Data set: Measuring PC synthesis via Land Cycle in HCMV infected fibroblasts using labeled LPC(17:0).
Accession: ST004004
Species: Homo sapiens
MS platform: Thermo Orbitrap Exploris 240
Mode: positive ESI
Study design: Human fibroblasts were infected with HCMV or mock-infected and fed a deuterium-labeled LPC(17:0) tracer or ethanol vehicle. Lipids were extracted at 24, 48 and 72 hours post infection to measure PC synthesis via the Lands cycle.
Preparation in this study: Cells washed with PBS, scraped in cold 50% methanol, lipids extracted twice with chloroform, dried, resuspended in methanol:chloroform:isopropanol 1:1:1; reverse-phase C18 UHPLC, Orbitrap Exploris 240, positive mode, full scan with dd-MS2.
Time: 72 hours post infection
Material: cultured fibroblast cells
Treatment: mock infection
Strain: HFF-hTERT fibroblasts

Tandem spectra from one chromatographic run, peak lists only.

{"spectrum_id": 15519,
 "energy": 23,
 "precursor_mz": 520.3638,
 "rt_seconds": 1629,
 "mz_array": [59.025, 77.060, 80.106, 99.028, 212.885, 226.013, 280.004, 307.838, 410.059, 445.690],
 "intensity_array": [78, 86, 86, 97, 92, 100, 79, 87, 89, 85]}

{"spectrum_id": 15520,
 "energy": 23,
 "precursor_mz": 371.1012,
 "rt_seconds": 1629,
 "mz_array": [59.897, 91.057, 120.951, 237.844, 270.940, 285.010, 332.040, 355.070],
 "intensity_array": [25, 31, 19, 21, 21, 42, 20, 100]}

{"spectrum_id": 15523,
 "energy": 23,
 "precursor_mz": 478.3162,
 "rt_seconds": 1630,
 "mz_array": [105.120, 155.056, 159.925, 174.994, 225.869, 295.222, 396.148, 441.434],
 "intensity_array": [84, 100, 83, 92, 80, 94, 100, 96]}

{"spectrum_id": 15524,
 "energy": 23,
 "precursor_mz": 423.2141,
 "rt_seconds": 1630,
 "mz_array": [61.066, 67.075, 73.891, 80.035, 89.060, 143.091, 173.872, 423.214],
 "intensity_array": [2, 2, 2, 2, 3, 2, 2, 100]}

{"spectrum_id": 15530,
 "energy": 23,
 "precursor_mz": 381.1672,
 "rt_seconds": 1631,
 "mz_array": [65.948, 192.112, 259.119, 381.167],
 "intensity_array": [2, 2, 2, 100]}

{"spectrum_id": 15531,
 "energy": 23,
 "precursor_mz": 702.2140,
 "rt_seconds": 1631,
 "mz_array": [80.948, 84.014, 93.116, 530.960, 533.731],
 "intensity_array": [85, 100, 73, 89, 82]}

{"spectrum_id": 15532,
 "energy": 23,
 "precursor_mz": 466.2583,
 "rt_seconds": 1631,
 "mz_array": [93.057, 121.848, 291.715, 352.239, 434.182],
 "intensity_array": [100, 84, 91, 97, 91]}

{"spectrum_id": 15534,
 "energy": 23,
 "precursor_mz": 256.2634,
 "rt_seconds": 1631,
 "mz_array": [256.263],
 "intensity_array": [100]}

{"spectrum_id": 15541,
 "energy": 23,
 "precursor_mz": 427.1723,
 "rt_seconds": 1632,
 "mz_array": [83.067, 114.939, 249.303, 287.032, 367.774, 371.221, 427.173],
 "intensity_array": [5, 5, 5, 5, 6, 13, 100]}

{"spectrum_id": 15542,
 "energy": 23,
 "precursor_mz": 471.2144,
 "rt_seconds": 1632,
 "mz_array": [142.021, 176.131, 196.166, 216.895, 216.938, 310.050, 471.215],
 "intensity_array": [6, 7, 6, 7, 8, 8, 100]}

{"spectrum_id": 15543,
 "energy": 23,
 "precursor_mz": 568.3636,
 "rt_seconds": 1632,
 "mz_array": [118.891, 285.846, 535.367, 539.381],
 "intensity_array": [80, 88, 87, 100]}

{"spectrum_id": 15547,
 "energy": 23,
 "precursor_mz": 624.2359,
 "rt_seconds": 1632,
 "mz_array": [68.629, 77.077, 87.353, 98.307, 122.776, 132.318, 177.327, 221.583, 239.096, 369.123],
 "intensity_array": [82, 72, 67, 66, 72, 82, 66, 72, 82, 100]}

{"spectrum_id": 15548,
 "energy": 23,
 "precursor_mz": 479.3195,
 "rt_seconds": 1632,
 "mz_array": [58.019, 90.862, 95.110, 110.956, 202.089],
 "intensity_array": [47, 55, 55, 49, 100]}

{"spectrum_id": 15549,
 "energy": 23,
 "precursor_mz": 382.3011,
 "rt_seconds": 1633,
 "mz_array": [202.066, 263.286, 382.301],
 "intensity_array": [14, 7, 100]}

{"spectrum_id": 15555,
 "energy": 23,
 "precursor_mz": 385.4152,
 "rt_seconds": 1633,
 "mz_array": [76.025, 134.067, 242.265, 303.292],
 "intensity_array": [95, 91, 98, 100]}

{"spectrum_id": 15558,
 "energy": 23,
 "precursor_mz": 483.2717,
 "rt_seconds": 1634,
 "mz_array": [83.905, 133.086, 138.083, 171.966, 217.964, 303.842, 341.395, 398.783, 428.287, 435.373, 467.358],
 "intensity_array": [100, 80, 77, 76, 76, 81, 90, 75, 88, 82, 90]}

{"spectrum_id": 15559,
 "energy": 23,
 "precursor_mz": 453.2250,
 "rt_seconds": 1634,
 "mz_array": [80.983, 89.060, 424.045, 453.223],
 "intensity_array": [9, 7, 8, 100]}

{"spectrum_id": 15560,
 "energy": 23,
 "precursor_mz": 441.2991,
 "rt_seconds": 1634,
 "mz_array": [121.860, 179.194, 192.845, 242.876, 336.123, 441.297],
 "intensity_array": [7, 9, 6, 8, 8, 100]}

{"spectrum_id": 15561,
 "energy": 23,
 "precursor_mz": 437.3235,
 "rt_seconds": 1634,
 "mz_array": [64.954, 88.978, 101.112, 121.066, 219.181, 302.793, 333.217, 370.184, 437.323],
 "intensity_array": [7, 9, 7, 8, 7, 6, 7, 7, 100]}

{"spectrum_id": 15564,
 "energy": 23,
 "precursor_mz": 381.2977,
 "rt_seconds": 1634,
 "mz_array": [68.984, 71.987, 103.969, 122.868, 162.160, 222.971, 321.926, 354.148, 381.298],
 "intensity_array": [1, 1, 1, 1, 1, 1, 1, 1, 100]}

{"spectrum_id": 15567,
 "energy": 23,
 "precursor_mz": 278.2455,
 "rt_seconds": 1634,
 "mz_array": [149.023, 163.054, 233.260, 248.248, 278.245],
 "intensity_array": [34, 17, 17, 16, 100]}

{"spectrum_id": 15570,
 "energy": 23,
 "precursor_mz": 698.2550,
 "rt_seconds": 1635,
 "mz_array": [114.011, 172.084, 185.005, 213.273, 221.085, 239.094, 295.103, 303.824, 333.995, 369.123],
 "intensity_array": [34, 40, 33, 35, 65, 99, 100, 36, 41, 88]}

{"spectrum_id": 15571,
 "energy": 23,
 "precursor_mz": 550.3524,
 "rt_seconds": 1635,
 "mz_array": [59.996, 88.914, 124.958, 138.145, 141.938],
 "intensity_array": [84, 100, 84, 87, 95]}

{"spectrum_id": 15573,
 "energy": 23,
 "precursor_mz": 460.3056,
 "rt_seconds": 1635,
 "mz_array": [50.730, 52.635, 55.308, 66.399, 70.877, 78.012, 85.298, 101.407, 171.100],
 "intensity_array": [82, 87, 77, 79, 80, 97, 100, 96, 93]}

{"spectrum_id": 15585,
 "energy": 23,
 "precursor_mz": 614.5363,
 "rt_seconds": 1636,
 "mz_array": [72.900, 93.881, 98.109, 359.066, 415.253, 444.470],
 "intensity_array": [62, 62, 68, 74, 100, 70]}

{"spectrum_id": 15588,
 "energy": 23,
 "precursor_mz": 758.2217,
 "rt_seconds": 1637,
 "mz_array": [149.045, 167.056, 177.795, 184.073, 202.089, 221.084, 225.044, 239.095, 281.051, 298.912, 299.062, 341.019, 344.351, 346.686, 355.070, 359.028, 369.127, 415.037, 429.089, 429.885, 503.107, 640.490, 758.224],
 "intensity_array": [11, 11, 4, 12, 8, 10, 5, 20, 30, 5, 100, 8, 4, 4, 36, 39, 5, 42, 62, 4, 58, 4, 6]}

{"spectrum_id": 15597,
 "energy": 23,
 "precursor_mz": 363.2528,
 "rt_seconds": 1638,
 "mz_array": [233.055, 318.373],
 "intensity_array": [100, 70]}

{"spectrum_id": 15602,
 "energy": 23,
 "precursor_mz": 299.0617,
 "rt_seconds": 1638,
 "mz_array": [80.898, 129.124, 151.148, 225.127, 299.064],
 "intensity_array": [41, 45, 36, 100, 87]}

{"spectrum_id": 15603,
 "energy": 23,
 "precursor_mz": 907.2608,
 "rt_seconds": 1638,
 "mz_array": [107.967, 326.130, 425.287, 429.091, 430.221, 455.697, 482.811, 514.958, 517.415, 541.736, 795.946],
 "intensity_array": [88, 86, 77, 100, 75, 96, 84, 82, 82, 79, 100]}

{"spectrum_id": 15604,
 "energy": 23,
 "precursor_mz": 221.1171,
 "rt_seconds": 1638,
 "mz_array": [90.977, 93.092, 104.974, 145.153, 190.899, 202.066, 202.182, 221.117],
 "intensity_array": [21, 4, 5, 5, 5, 9, 5, 100]}
